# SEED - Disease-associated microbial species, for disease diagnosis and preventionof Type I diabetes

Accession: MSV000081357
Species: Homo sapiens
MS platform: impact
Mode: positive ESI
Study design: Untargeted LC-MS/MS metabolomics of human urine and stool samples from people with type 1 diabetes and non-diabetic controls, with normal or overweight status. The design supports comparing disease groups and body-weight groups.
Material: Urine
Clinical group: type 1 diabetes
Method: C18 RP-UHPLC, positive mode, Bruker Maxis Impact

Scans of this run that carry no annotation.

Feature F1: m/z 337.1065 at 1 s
- 158.9296 ... 26%
- 176.9391 ... 20%
- 198.9971 ... 19%
- 214.9195 ... 32%
- 232.9303 ... 27%
- 233.9681 ... 19%
- 250.9420 ... 61%
- 258.9651 ... 100%
- 276.9735 ... 29%
- 337.1068 ... 47%

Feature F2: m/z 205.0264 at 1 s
- 84.9600 ... 100%
- 98.9872 ... 66%
- 102.9712 ... 31%
- 116.9975 ... 35%
- 135.0096 ... 21%
- 144.9920 ... 30%
- 156.9767 ... 12%
- 163.0032 ... 31%
- 174.9866 ... 39%
- 181.0148 ... 13%

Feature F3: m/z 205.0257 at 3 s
- 84.9602 ... 100%
- 98.9875 ... 56%
- 102.9710 ... 16%
- 116.9989 ... 31%
- 135.0089 ... 24%
- 144.9938 ... 34%
- 156.9774 ... 11%
- 163.0044 ... 32%
- 174.9864 ... 34%
- 184.9718 ... 13%

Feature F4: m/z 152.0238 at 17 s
- 82.0403 ... 5%
- 95.0655 ... 6%
- 109.0524 ... 22%
- 110.0525 ... 6%
- 119.0345 ... 15%
- 123.0681 ... 7%
- 123.0943 ... 6%
- 133.0519 ... 23%
- 135.0538 ... 10%
- 150.0791 ... 100%

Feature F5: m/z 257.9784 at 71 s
- 181.0523 ... 9%
- 198.9321 ... 12%
- 198.9974 ... 39%
- 215.0201 ... 9%
- 216.9405 ... 11%
- 217.0080 ... 15%
- 231.0205 ... 10%
- 234.9533 ... 100%
- 236.9497 ... 20%
- 252.9614 ... 40%

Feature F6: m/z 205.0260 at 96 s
- 84.9598 ... 100%
- 91.0546 ... 24%
- 98.9869 ... 63%
- 116.9974 ... 40%
- 135.0085 ... 20%
- 142.0189 ... 16%
- 144.9937 ... 25%
- 162.0562 ... 16%
- 163.0041 ... 27%
- 174.9863 ... 35%

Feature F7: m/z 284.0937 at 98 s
- 91.0548 ... 100%
- 97.9921 ... 21%
- 130.0501 ... 27%
- 142.0191 ... 46%
- 160.0298 ... 42%
- 203.0348 ... 31%
- 221.0454 ... 35%
- 224.0595 ... 19%
- 259.0763 ... 35%
- 277.0872 ... 56%

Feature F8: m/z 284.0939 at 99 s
- 91.0548 ... 100%
- 97.9919 ... 20%
- 130.0519 ... 21%
- 142.0188 ... 34%
- 160.0297 ... 38%
- 203.0356 ... 22%
- 221.0442 ... 28%
- 236.0598 ... 25%
- 259.0770 ... 36%
- 277.0880 ... 57%

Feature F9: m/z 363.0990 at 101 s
- 97.9915 ... 21%
- 160.0294 ... 13%
- 206.0492 ... 19%
- 218.0491 ... 19%
- 236.0631 ... 28%
- 259.0770 ... 45%
- 260.0619 ... 17%
- 277.0870 ... 100%
- 278.0860 ... 13%
- 303.0679 ... 13%

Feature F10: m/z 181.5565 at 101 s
- 91.0541 ... 100%
- 97.9929 ... 12%
- 105.0341 ... 18%
- 124.0071 ... 29%
- 139.0307 ... 10%
- 140.0030 ... 13%
- 142.0181 ... 40%
- 160.0291 ... 35%
- 174.9859 ... 14%
- 176.9825 ... 9%

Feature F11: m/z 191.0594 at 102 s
- 91.0542 ... 100%
- 109.9911 ... 4%
- 124.0080 ... 27%
- 140.0039 ... 14%
- 142.0189 ... 36%
- 158.0137 ... 13%
- 160.0306 ... 37%
- 162.0566 ... 13%
- 176.0229 ... 11%
- 178.0401 ... 9%

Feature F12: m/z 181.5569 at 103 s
- 91.0546 ... 100%
- 92.0586 ... 7%
- 97.9919 ... 8%
- 105.0339 ... 11%
- 124.0070 ... 27%
- 139.0314 ... 9%
- 142.0180 ... 43%
- 158.0135 ... 8%
- 160.0294 ... 36%
- 174.9856 ... 9%
